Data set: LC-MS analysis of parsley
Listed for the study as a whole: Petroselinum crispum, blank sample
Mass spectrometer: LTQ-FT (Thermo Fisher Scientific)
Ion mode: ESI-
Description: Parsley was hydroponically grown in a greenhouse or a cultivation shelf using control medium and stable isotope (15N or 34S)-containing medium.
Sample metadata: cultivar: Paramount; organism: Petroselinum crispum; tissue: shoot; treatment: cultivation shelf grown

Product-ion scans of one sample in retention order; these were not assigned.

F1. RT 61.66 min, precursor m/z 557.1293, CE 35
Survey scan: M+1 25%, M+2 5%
<peaks>
| 513.245 | 100 |
</peaks>

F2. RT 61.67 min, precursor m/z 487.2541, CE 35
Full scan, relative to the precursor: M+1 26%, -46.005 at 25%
<peaks>
| 160.902 | 17 |;
| 282.313 | 17 |;
| 315.389 | 17 |;
| 318.923 | 15 |;
| 327.402 | 14 |;
| 332.149 | 23 |;
| 361.106 | 26 |;
| 370.068 | 13 |;
| 372.116 | 17 |;
| 383.423 | 11 |;
| 407.441 | 17 |;
| 409.257 | 19 |;
| 411.379 | 17 |;
| 424.362 | 11 |;
| 441.091 | 100 |;
| 443.256 | 11 |;
| 444.775 | 16 |;
| 450.093 | 13 |;
| 451.151 | 11 |;
| 452.410 | 15 |;
| 469.184 | 48 |;
| 470.540 | 31 |
</peaks>

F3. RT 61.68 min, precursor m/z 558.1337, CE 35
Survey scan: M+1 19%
<peaks>
| 174.940 | 7 |;
| 349.261 | 4 |;
| 472.021 | 4 |;
| 497.440 | 5 |;
| 513.179 | 32 |;
| 514.190 | 100 |;
| 539.375 | 11 |
</peaks>

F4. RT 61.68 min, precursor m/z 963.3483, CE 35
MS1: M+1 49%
<peaks>
| 919.370 | 100 |
</peaks>

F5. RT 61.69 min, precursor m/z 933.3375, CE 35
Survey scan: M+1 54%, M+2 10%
<peaks>
| 591.362 | 7 |;
| 800.157 | 5 |;
| 847.461 | 5 |;
| 889.424 | 9 |;
| 890.481 | 100 |
</peaks>

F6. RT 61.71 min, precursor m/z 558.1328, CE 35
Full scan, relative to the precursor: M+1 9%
<peaks>
| 497.360 | 9 |;
| 513.205 | 48 |;
| 514.270 | 100 |;
| 539.391 | 7 |;
| 540.289 | 6 |
</peaks>

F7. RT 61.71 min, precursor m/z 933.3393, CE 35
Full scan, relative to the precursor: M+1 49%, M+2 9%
<peaks>
| 309.353 | 4 |;
| 538.593 | 5 |;
| 724.789 | 4 |;
| 760.852 | 4 |;
| 800.333 | 4 |;
| 889.853 | 19 |;
| 890.559 | 100 |
</peaks>

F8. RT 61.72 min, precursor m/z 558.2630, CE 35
<peaks>
| 512.510 | 5 |;
| 513.479 | 13 |;
| 514.296 | 100 |
</peaks>

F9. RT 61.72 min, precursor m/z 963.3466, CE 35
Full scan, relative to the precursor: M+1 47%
<peaks>
| 919.445 | 100 |
</peaks>

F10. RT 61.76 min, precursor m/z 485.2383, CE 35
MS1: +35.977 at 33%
<peaks>
| 144.862 | 27 |;
| 162.965 | 9 |;
| 191.107 | 39 |;
| 241.177 | 33 |;
| 253.054 | 16 |;
| 310.889 | 12 |;
| 329.348 | 15 |;
| 365.387 | 13 |;
| 377.194 | 49 |;
| 378.931 | 12 |;
| 384.026 | 18 |;
| 395.177 | 11 |;
| 413.224 | 12 |;
| 423.183 | 10 |;
| 431.227 | 14 |;
| 439.064 | 100 |;
| 441.300 | 26 |;
| 449.105 | 21 |;
| 453.445 | 23 |;
| 466.816 | 16 |;
| 467.504 | 17 |;
| 470.574 | 18 |
</peaks>

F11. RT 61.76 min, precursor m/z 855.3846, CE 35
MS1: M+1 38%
<peaks>
| 299.241 | 8 |;
| 425.340 | 7 |;
| 551.165 | 21 |;
| 562.713 | 32 |;
| 565.461 | 14 |;
| 585.329 | 13 |;
| 588.543 | 8 |;
| 605.301 | 7 |;
| 719.311 | 17 |;
| 735.445 | 19 |;
| 737.085 | 14 |;
| 757.456 | 24 |;
| 769.253 | 8 |;
| 789.332 | 19 |;
| 794.256 | 20 |;
| 795.182 | 56 |;
| 807.501 | 22 |;
| 810.110 | 13 |;
| 811.505 | 100 |;
| 824.861 | 44 |;
| 831.903 | 8 |;
| 837.168 | 65 |
</peaks>

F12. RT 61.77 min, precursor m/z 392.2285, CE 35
<peaks>
| 146.953 | 10 |;
| 202.116 | 7 |;
| 252.315 | 6 |;
| 294.252 | 6 |;
| 327.713 | 5 |;
| 344.951 | 8 |;
| 346.209 | 100 |;
| 348.222 | 31 |;
| 349.168 | 15 |;
| 355.203 | 4 |;
| 355.864 | 10 |;
| 373.190 | 15 |;
| 374.161 | 8 |;
| 375.234 | 7 |
</peaks>
